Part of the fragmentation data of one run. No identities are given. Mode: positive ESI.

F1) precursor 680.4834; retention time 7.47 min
strong (>30%): 607.388 663.452
medium (5-30%): 439.202 495.264 551.326 680.480

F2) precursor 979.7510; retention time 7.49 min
strong (>30%): 413.264 589.477 589.566 979.746
medium (5-30%): 784.589
weak (<5%): 762.581 949.541

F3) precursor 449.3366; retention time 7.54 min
strong (>30%): 59.063 449.333

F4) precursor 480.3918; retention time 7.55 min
strong (>30%): 88.113 480.399
medium (5-30%): 89.116 89.123 90.128 372.960 383.345

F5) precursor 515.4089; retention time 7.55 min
strong (>30%): 515.406
medium (5-30%): 329.225
weak (<5%): 89.004 143.014

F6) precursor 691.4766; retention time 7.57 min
strong (>30%): 319.196 631.456 691.483
medium (5-30%): 375.219 571.423
weak (<5%): 293.175 295.204

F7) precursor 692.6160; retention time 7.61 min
strong (>30%): 692.614
medium (5-30%): 100.113 319.191 632.465
weak (<5%): 55.058 320.192 577.516 577.529 632.497 657.354

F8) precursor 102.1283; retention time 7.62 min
strong (>30%): 102.129
medium (5-30%): 60.047 60.084
weak (<5%): 58.069 74.096

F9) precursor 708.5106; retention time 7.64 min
strong (>30%): 607.390 663.447 708.508
medium (5-30%): 439.205 495.281 551.320 551.341 663.492
weak (<5%): 495.247 495.268

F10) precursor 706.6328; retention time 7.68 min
strong (>30%): 88.114 565.546 706.630
medium (5-30%): 100.112
weak (<5%): 88.077

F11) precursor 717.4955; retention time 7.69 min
strong (>30%): 184.072 319.192 321.202 657.475 717.495
medium (5-30%): 321.217 375.215 610.243 616.166 657.496

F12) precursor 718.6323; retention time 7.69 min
strong (>30%): 718.628
medium (5-30%): 100.114 184.073 577.522 603.531 658.468
weak (<5%): 185.075 319.191 320.196 658.502

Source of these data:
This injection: run type: pooled QC; method: QTOF positive mode
Project: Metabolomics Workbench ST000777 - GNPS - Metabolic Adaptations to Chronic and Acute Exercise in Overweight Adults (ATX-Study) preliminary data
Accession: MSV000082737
